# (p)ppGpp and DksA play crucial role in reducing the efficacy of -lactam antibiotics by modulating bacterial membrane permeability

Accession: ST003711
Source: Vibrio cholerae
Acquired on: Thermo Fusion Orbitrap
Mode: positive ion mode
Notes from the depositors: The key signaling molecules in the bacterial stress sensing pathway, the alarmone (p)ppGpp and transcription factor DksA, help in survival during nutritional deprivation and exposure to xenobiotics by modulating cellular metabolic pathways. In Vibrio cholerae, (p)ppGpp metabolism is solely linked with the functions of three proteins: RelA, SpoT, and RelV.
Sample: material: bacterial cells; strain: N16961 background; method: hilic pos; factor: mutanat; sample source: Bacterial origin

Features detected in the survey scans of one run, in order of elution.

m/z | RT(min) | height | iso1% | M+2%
630.9170 | 7.26 | 3.9e4 | - | -
328.9543 | 7.26 | 3.9e4 | - | -
712.9207 | 7.26 | 3.8e4 | - | -
850.4426 | 7.26 | 3.7e4 | - | -
645.4349 | 7.26 | 3.3e4 | - | -
510.9380 | 7.26 | 3.1e4 | - | -
891.4446 | 7.26 | 3.0e4 | 145 | -
614.4664 | 7.26 | 2.9e4 | - | -
434.9842 | 7.26 | 2.2e4 | - | -
797.4606 | 7.29 | 7.8e4 | 60 | -
596.9272 | 7.29 | 6.9e4 | - | -
789.9512 | 7.29 | 6.6e4 | - | -
838.4617 | 7.29 | 6.6e4 | - | -
240.9672 | 7.29 | 6.5e4 | - | -
270.1743 | 7.29 | 6.0e4 | - | -
267.8306 | 7.29 | 6.0e4 | - | -
742.9676 | 7.29 | 6.0e4 | - | -
649.9517 | 7.29 | 5.8e4 | - | -
80.9480 | 7.29 | 5.3e4 | - | -
871.9542 | 7.29 | 5.0e4 | - | -
809.4411 | 7.29 | 4.7e4 | - | -
655.4671 | 7.29 | 4.4e4 | - | -
584.9436 | 7.29 | 3.9e4 | - | -
187.6766 | 7.29 | 3.4e4 | - | -
932.4458 | 7.29 | 3.3e4 | - | -
186.3181 | 7.29 | 3.3e4 | - | -
868.9607 | 7.29 | 3.2e4 | - | -
813.9588 | 7.29 | 3.0e4 | - | -
162.9510 | 7.29 | 3.0e4 | - | -
352.7550 | 7.29 | 3.0e4 | - | -
743.9354 | 7.29 | 2.5e4 | - | -
187.1450 | 7.29 | 2.4e4 | - | -
934.9688 | 7.32 | 7.5e4 | - | -
748.9493 | 7.32 | 7.2e4 | - | -
551.4511 | 7.32 | 6.9e4 | 51 | -
376.9669 | 7.32 | 5.3e4 | - | -
912.9558 | 7.32 | 5.2e4 | - | -
737.4707 | 7.32 | 4.1e4 | - | -
486.9768 | 7.32 | 4.1e4 | - | -
573.4641 | 7.32 | 3.9e4 | - | -
492.9600 | 7.32 | 3.8e4 | - | -
554.9998 | 7.32 | 3.7e4 | - | -
502.9714 | 7.32 | 3.3e4 | - | -
256.9869 | 7.32 | 3.2e4 | - | -
272.0058 | 7.32 | 3.0e4 | - | -
731.9561 | 7.32 | 3.0e4 | - | -
556.9671 | 7.32 | 2.3e4 | - | -
458.9813 | 7.32 | 2.0e4 | - | -
637.9713 | 7.35 | 6.0e4 | - | -
778.4718 | 7.35 | 5.2e4 | - | -
569.4939 | 7.35 | 5.0e4 | - | -
733.5004 | 7.35 | 4.6e4 | - | -
215.1254 | 7.35 | 4.6e4 | - | -
187.0264 | 7.35 | 4.5e4 | - | -
410.9570 | 7.35 | 4.5e4 | - | -
920.4655 | 7.35 | 4.5e4 | - | -
269.0402 | 7.35 | 4.2e4 | - | -
105.0060 | 7.35 | 4.0e4 | - | -
104.9792 | 7.35 | 3.9e4 | - | -
404.9731 | 7.35 | 3.8e4 | - | -
598.9908 | 7.35 | 3.7e4 | - | -
994.9594 | 7.35 | 3.7e4 | - | -
696.4683 | 7.35 | 3.6e4 | - | -
351.0847 | 7.35 | 3.5e4 | - | -
574.9630 | 7.35 | 3.4e4 | - | -
725.9910 | 7.35 | 3.4e4 | - | -
527.9781 | 7.35 | 2.8e4 | - | -
656.9659 | 7.35 | 2.7e4 | - | -
667.0031 | 7.35 | 2.6e4 | - | -
717.9804 | 7.35 | 2.5e4 | - | -
187.0195 | 7.35 | 2.3e4 | - | -
941.9764 | 7.38 | 4.6e4 | - | -
269.2564 | 7.38 | 4.1e4 | - | -
819.4732 | 7.38 | 3.7e4 | - | -
961.4672 | 7.38 | 3.2e4 | - | -
643.4867 | 7.41 | 7.8e4 | - | -
555.9676 | 7.41 | 7.5e4 | - | -
269.0499 | 7.41 | 7.2e4 | - | -
754.5108 | 7.41 | 7.1e4 | - | -
106.9966 | 7.41 | 5.5e4 | - | -
807.4930 | 7.41 | 4.8e4 | 60 | -
186.9639 | 7.41 | 4.7e4 | - | -
719.9740 | 7.41 | 4.7e4 | - | -
568.9794 | 7.41 | 4.6e4 | - | -
801.9765 | 7.41 | 4.2e4 | - | -
268.7397 | 7.41 | 3.6e4 | - | -
625.9899 | 7.41 | 3.3e4 | - | -
105.0045 | 7.41 | 3.3e4 | - | -
432.8948 | 7.41 | 2.9e4 | - | -
553.9745 | 7.41 | 2.3e4 | - | -
949.4860 | 7.44 | 7.7e4 | 163 | -
766.4909 | 7.44 | 7.6e4 | 52 | -
520.4823 | 7.44 | 7.0e4 | - | -
672.5075 | 7.44 | 7.0e4 | - | -
937.5056 | 7.44 | 7.0e4 | - | -
590.0028 | 7.44 | 6.1e4 | - | -
478.9791 | 7.44 | 5.9e4 | - | -
918.0157 | 7.44 | 5.7e4 | - | -
970.9973 | 7.44 | 5.6e4 | - | -
978.5069 | 7.44 | 5.5e4 | - | -
848.4948 | 7.44 | 5.4e4 | - | -
255.1568 | 7.44 | 5.1e4 | - | -
498.9697 | 7.44 | 5.0e4 | - | -
908.9857 | 7.44 | 4.3e4 | - | -
877.5157 | 7.44 | 3.9e4 | - | -
322.9703 | 7.44 | 2.6e4 | - | -
543.9825 | 7.44 | 2.6e4 | - | -
186.8463 | 7.44 | 2.4e4 | - | -
104.9297 | 7.44 | 2.1e4 | - | -
848.9953 | 7.44 | 2.0e4 | - | -
617.4801 | 7.47 | 6.1e4 | - | -
769.0037 | 7.47 | 6.0e4 | - | -
269.0547 | 7.47 | 5.7e4 | - | -
535.4773 | 7.47 | 5.1e4 | - | -
467.1022 | 7.47 | 4.9e4 | - | -
810.0048 | 7.47 | 4.0e4 | - | -
352.9598 | 7.50 | 6.2e4 | - | -
516.9667 | 7.50 | 6.1e4 | - | -
845.9466 | 7.50 | 5.0e4 | - | -
951.9669 | 7.50 | 2.4e4 | - | -
570.9172 | 7.53 | 5.4e4 | - | -
292.8764 | 7.55 | 6.4e4 | - | -
218.9432 | 7.55 | 6.2e4 | - | -
332.8948 | 7.55 | 4.1e4 | - | -
142.9481 | 7.55 | 4.0e4 | - | -
226.9305 | 7.55 | 3.1e4 | - | -
262.9815 | 7.55 | 1.6e4 | - | -
78.9558 | 7.58 | 6.7e4 | - | -
184.9199 | 7.58 | 6.3e4 | - | -
290.8842 | 7.58 | 5.3e4 | - | -
146.9256 | 7.58 | 2.9e4 | - | -
356.8560 | 7.58 | 2.2e4 | - | -
153.0635 | 7.58 | 1.9e4 | - | -
282.8970 | 7.58 | 1.4e4 | - | -
284.8633 | 7.58 | 1.4e4 | - | -
348.8688 | 7.58 | 1.3e4 | - | -
268.9023 | 7.58 | 1.3e4 | - | -
542.8570 | 7.58 | 1.1e4 | - | -
390.8534 | 7.58 | 1.0e4 | - | -
324.8817 | 7.58 | 9.8e3 | - | -
396.8746 | 7.58 | 9.7e3 | - | -
516.8335 | 7.58 | 9.1e3 | - | -
538.8156 | 7.58 | 8.0e3 | - | -
350.8349 | 7.58 | 6.3e3 | - | -
131.1180 | 7.61 | 6.8e4 | 7 | -
308.8504 | 7.61 | 4.1e4 | - | -
216.1707 | 7.61 | 2.3e4 | - | -
202.1802 | 7.61 | 2.1e4 | - | -
306.8582 | 7.61 | 1.5e4 | - | -
202.8860 | 7.61 | 1.5e4 | - | -
310.8476 | 7.61 | 1.4e4 | - | -
454.8332 | 7.61 | 1.3e4 | - | -
392.8328 | 7.61 | 1.3e4 | - | -
372.8300 | 7.61 | 1.3e4 | - | -
414.8147 | 7.61 | 1.1e4 | - | -
440.8383 | 7.61 | 9.7e3 | - | -
244.8758 | 7.61 | 9.6e3 | - | -
476.8151 | 7.61 | 9.4e3 | - | -
470.8072 | 7.61 | 8.3e3 | - | -
244.8707 | 7.61 | 8.2e3 | - | -
430.7886 | 7.61 | 8.1e3 | - | -
262.8418 | 7.61 | 7.9e3 | - | -
638.7722 | 7.61 | 7.4e3 | - | -
554.7894 | 7.61 | 7.2e3 | - | -
286.8684 | 7.61 | 6.9e3 | - | -
370.8509 | 7.61 | 6.1e3 | - | -
492.7890 | 7.61 | 5.9e3 | - | -
242.9045 | 7.61 | 5.8e3 | - | -
432.8513 | 7.61 | 4.8e3 | - | -
195.1217 | 7.61 | 4.6e3 | - | -
242.8785 | 7.64 | 3.6e4 | - | -
266.8657 | 7.64 | 3.3e4 | - | -
278.9541 | 7.64 | 1.7e4 | - | -
350.8480 | 7.64 | 1.3e4 | - | -
300.8372 | 7.64 | 1.2e4 | - | -
138.9383 | 7.64 | 9.3e3 | - | -
434.8303 | 7.64 | 9.0e3 | - | -
302.8343 | 7.64 | 8.5e3 | - | -
203.0811 | 7.64 | 7.7e3 | - | -
408.8067 | 7.64 | 7.4e3 | - | -
360.9574 | 7.64 | 5.9e3 | - | -
558.8311 | 7.64 | 5.2e3 | - | -
496.8310 | 7.64 | 5.0e3 | - | -
382.8663 | 7.64 | 5.0e3 | - | -
247.1653 | 7.67 | 2.7e4 | - | -
196.9506 | 7.67 | 2.4e4 | - | -
260.8447 | 7.67 | 1.5e4 | - | -
154.1339 | 7.67 | 8.6e3 | - | -
364.8169 | 7.67 | 8.0e3 | - | -
368.8063 | 7.67 | 7.4e3 | - | -
87.0999 | 7.67 | 7.2e3 | - | -
188.1758 | 7.67 | 6.3e3 | - | -
406.8275 | 7.67 | 6.3e3 | - | -
328.8662 | 7.67 | 5.6e3 | - | -
372.3190 | 7.67 | 5.6e3 | - | -
220.9145 | 7.67 | 5.5e3 | - | -
276.1958 | 7.67 | 5.0e3 | - | -
136.9402 | 7.70 | 6.3e4 | - | -
197.0008 | 7.70 | 4.2e4 | - | -
203.2230 | 7.70 | 3.6e4 | - | -
415.2116 | 7.70 | 2.3e4 | - | -
215.2230 | 7.70 | 1.6e4 | - | -
173.9848 | 7.70 | 1.4e4 | - | -
74.0602 | 7.70 | 1.4e4 | - | -
399.1446 | 7.70 | 1.3e4 | - | -
127.1231 | 7.70 | 1.3e4 | - | -
296.2333 | 7.70 | 8.8e3 | - | -
320.8005 | 7.70 | 7.9e3 | - | -
380.7908 | 7.70 | 6.3e3 | - | -
490.8098 | 7.70 | 5.7e3 | - | -
486.7811 | 7.70 | 5.6e3 | - | -
506.7839 | 7.70 | 5.0e3 | - | -
342.8478 | 7.70 | 4.7e3 | - | -
585.9339 | 7.70 | 4.6e3 | - | -
155.9743 | 7.73 | 5.2e4 | - | -
324.8243 | 7.73 | 2.4e4 | - | -
316.8112 | 7.73 | 1.4e4 | - | -
199.0012 | 7.73 | 1.3e4 | - | -
271.1307 | 7.73 | 9.9e3 | - | -
260.8498 | 7.73 | 8.2e3 | - | -
528.7658 | 7.73 | 5.8e3 | - | -
548.7814 | 7.73 | 4.7e3 | - | -
86.0966 | 7.76 | 7.0e4 | - | -
282.8397 | 7.76 | 1.6e4 | - | -
574.8051 | 7.76 | 6.9e3 | - | -
302.8424 | 7.76 | 6.5e3 | - | -
522.7580 | 7.76 | 6.3e3 | - | -
376.7749 | 7.76 | 4.9e3 | - | -
446.7627 | 7.76 | 4.9e3 | - | -
74.0966 | 7.79 | 3.5e4 | - | -
180.9040 | 7.79 | 2.7e4 | - | -
200.8939 | 7.79 | 2.4e4 | - | -
258.8525 | 7.79 | 1.9e4 | - | -
376.2595 | 7.79 | 1.4e4 | - | -
318.8084 | 7.79 | 9.3e3 | - | -
382.7829 | 7.79 | 9.1e3 | - | -
301.1160 | 7.79 | 7.8e3 | - | -
384.7802 | 7.79 | 7.3e3 | - | -
400.7541 | 7.79 | 7.0e3 | - | -
322.8322 | 7.79 | 6.5e3 | - | -
424.7807 | 7.79 | 6.3e3 | - | -
86.0602 | 7.79 | 5.2e3 | - | -
444.4048 | 7.79 | 5.2e3 | - | -
586.7376 | 7.79 | 4.8e3 | - | -
450.8046 | 7.79 | 4.8e3 | - | -
432.2382 | 7.82 | 3.0e4 | 30 | -
218.8599 | 7.82 | 1.2e4 | - | -
326.8218 | 7.82 | 9.2e3 | - | -
194.8729 | 7.82 | 6.8e3 | - | -
544.7398 | 7.82 | 5.9e3 | - | -
318.8033 | 7.82 | 5.8e3 | - | -
442.7389 | 7.82 | 5.5e3 | - | -
611.9434 | 7.82 | 5.4e3 | - | -
314.7924 | 7.82 | 4.7e3 | - | -
393.2861 | 7.85 | 6.9e4 | - | -
136.0618 | 7.85 | 4.1e4 | - | -
156.0768 | 7.85 | 1.9e4 | - | -
158.9220 | 7.85 | 1.5e4 | - | -
344.2657 | 7.85 | 1.4e4 | - | -
276.8187 | 7.85 | 1.3e4 | - | -
300.8631 | 7.85 | 1.1e4 | - | -
336.7744 | 7.85 | 8.5e3 | - | -
334.7825 | 7.85 | 8.3e3 | - | -
278.8158 | 7.85 | 8.0e3 | - | -
398.7569 | 7.85 | 8.0e3 | - | -
108.0557 | 7.85 | 7.8e3 | - | -
175.1635 | 7.85 | 6.7e3 | - | -
163.0615 | 7.85 | 6.6e3 | - | -
204.2264 | 7.85 | 5.7e3 | - | -
284.8378 | 7.85 | 4.8e3 | - | -
117.1023 | 7.88 | 1.7e4 | - | -
141.1387 | 7.88 | 8.5e3 | - | -
334.7773 | 7.88 | 8.1e3 | - | -
364.8427 | 7.88 | 6.1e3 | - | -
571.9182 | 7.88 | 5.7e3 | - | -
565.9117 | 7.88 | 5.4e3 | - | -
351.3299 | 7.88 | 5.2e3 | - | -
496.7342 | 7.88 | 4.9e3 | - | -
568.9221 | 7.88 | 4.8e3 | - | -
302.8605 | 7.88 | 4.7e3 | - | -
480.7601 | 7.88 | 4.7e3 | - | -
564.7553 | 7.88 | 4.6e3 | - | -
340.7983 | 7.91 | 1.5e4 | - | -
332.7851 | 7.91 | 1.0e4 | - | -
352.7485 | 7.91 | 9.4e3 | - | -
238.8626 | 7.91 | 8.3e3 | - | -
473.2648 | 7.91 | 7.6e3 | - | -
414.7308 | 7.91 | 5.9e3 | - | -
360.9780 | 7.91 | 5.7e3 | - | -
366.8220 | 7.91 | 5.7e3 | - | -
570.7635 | 7.91 | 5.1e3 | - | -
178.0724 | 7.91 | 4.7e3 | - | -
86.0966 | 7.94 | 7.1e4 | - | -
152.0918 | 7.94 | 3.6e4 | - | -
342.7959 | 7.94 | 7.4e3 | - | -
268.8055 | 7.94 | 6.0e3 | - | -
547.9010 | 7.94 | 5.1e3 | - | -
562.7109 | 7.94 | 5.1e3 | - | -
356.8295 | 7.94 | 5.0e3 | - | -
111.0894 | 7.94 | 4.6e3 | - | -
162.8995 | 7.97 | 1.9e4 | - | -
274.8265 | 7.97 | 1.4e4 | - | -
111.0554 | 7.97 | 1.2e4 | - | -
195.1227 | 7.97 | 7.5e3 | - | -
484.2543 | 7.97 | 6.8e3 | - | -
110.0714 | 7.97 | 5.9e3 | - | -
254.8365 | 8.00 | 8.9e3 | - | -
316.8370 | 8.00 | 8.3e3 | - | -
234.8913 | 8.00 | 7.7e3 | - | -
276.8240 | 8.00 | 5.8e3 | - | -
289.1412 | 8.00 | 5.2e3 | - | -
611.1849 | 8.00 | 4.7e3 | - | -
96.9219 | 8.03 | 2.0e4 | - | -
292.7926 | 8.03 | 1.2e4 | - | -
138.0663 | 8.03 | 8.4e3 | - | -
263.2491 | 8.03 | 6.4e3 | - | -
374.7956 | 8.03 | 6.0e3 | - | -
416.7283 | 8.03 | 5.7e3 | - | -
306.2639 | 8.03 | 5.2e3 | - | -
452.7049 | 8.03 | 5.2e3 | - | -
502.7549 | 8.03 | 4.8e3 | - | -
256.8338 | 8.03 | 4.6e3 | - | -
354.7458 | 8.03 | 4.6e3 | - | -
350.7512 | 8.06 | 1.0e4 | - | -
356.7722 | 8.06 | 9.5e3 | - | -
210.8469 | 8.06 | 6.6e3 | - | -
312.7952 | 8.06 | 5.7e3 | - | -
227.2231 | 8.06 | 4.9e3 | - | -
298.8710 | 8.06 | 4.6e3 | - | -
196.8779 | 8.09 | 2.6e4 | - | -
394.2895 | 8.09 | 1.6e4 | - | -
284.7795 | 8.09 | 6.9e3 | - | -
392.7489 | 8.09 | 6.0e3 | - | -
158.0965 | 8.09 | 5.4e3 | - | -
125.0710 | 8.09 | 4.9e3 | - | -
85.0762 | 8.12 | 1.3e4 | - | -
133.1336 | 8.12 | 8.0e3 | - | -
104.1264 | 8.12 | 6.4e3 | - | -
144.1496 | 8.12 | 5.7e3 | - | -
358.7698 | 8.12 | 5.1e3 | - | -
101.0711 | 8.12 | 5.0e3 | - | -
370.7199 | 8.12 | 5.0e3 | - | -
216.8678 | 8.15 | 1.3e4 | - | -
274.2459 | 8.15 | 4.8e3 | - | -
195.1226 | 8.17 | 6.4e3 | - | -
540.7292 | 8.17 | 5.5e3 | - | -
125.1074 | 8.17 | 5.1e3 | - | -
318.8164 | 8.17 | 5.0e3 | - | -
103.0755 | 8.20 | 5.7e4 | - | -
292.2200 | 8.20 | 8.3e3 | - | -
276.2533 | 8.20 | 7.8e3 | - | -
390.7695 | 8.20 | 5.1e3 | - | -
490.6607 | 8.20 | 5.0e3 | - | -
392.7671 | 8.20 | 4.6e3 | - | -
128.9536 | 8.23 | 1.8e4 | - | -
90.0551 | 8.23 | 8.6e3 | - | -
348.7591 | 8.23 | 7.8e3 | - | -
286.7766 | 8.23 | 7.0e3 | - | -
309.2466 | 8.23 | 5.7e3 | - | -
330.7665 | 8.23 | 4.8e3 | - | -
161.1285 | 8.26 | 2.1e4 | - | -
118.0864 | 8.26 | 1.5e4 | - | -
358.9801 | 8.26 | 1.0e4 | - | -
129.1023 | 8.26 | 6.4e3 | - | -
426.6811 | 8.26 | 4.6e3 | - | -
328.7692 | 8.29 | 6.7e3 | - | -
144.1019 | 8.29 | 6.3e3 | - | -
98.0714 | 8.29 | 5.2e3 | - | -
143.1180 | 8.32 | 1.1e4 | - | -
112.0506 | 8.32 | 8.6e3 | - | -
152.8883 | 8.32 | 8.4e3 | - | -
148.0605 | 8.32 | 5.8e3 | - | -
270.8027 | 8.32 | 5.1e3 | - | -
312.7616 | 8.32 | 4.7e3 | - | -
394.7464 | 8.32 | 4.5e3 | - | -
263.2492 | 8.35 | 7.5e3 | - | -
404.6991 | 8.35 | 4.9e3 | - | -
366.7251 | 8.38 | 8.5e3 | - | -
98.9190 | 8.38 | 8.1e3 | - | -
416.2150 | 8.38 | 7.6e3 | - | -
133.0972 | 8.38 | 5.4e3 | - | -
226.1591 | 8.38 | 4.7e3 | - | -
294.7899 | 8.41 | 1.1e4 | - | -
594.6592 | 8.41 | 4.7e3 | - | -
155.1431 | 8.41 | 4.6e3 | - | -
136.0618 | 8.44 | 3.4e4 | - | -
145.1336 | 8.44 | 1.6e4 | - | -
297.0583 | 8.44 | 7.8e3 | - | -
350.7566 | 8.44 | 5.7e3 | - | -
296.9282 | 8.44 | 5.1e3 | - | -
172.8514 | 8.47 | 5.7e3 | - | -
351.3299 | 8.47 | 4.9e3 | - | -
128.0707 | 8.50 | 1.0e4 | - | -
207.0507 | 8.50 | 8.9e3 | - | -
115.0867 | 8.50 | 6.9e3 | - | -
130.0863 | 8.53 | 4.1e4 | - | -
102.0915 | 8.53 | 2.7e4 | - | -
84.0809 | 8.53 | 2.0e4 | - | -
128.1071 | 8.53 | 7.7e3 | - | -
280.9833 | 8.53 | 7.0e3 | - | -
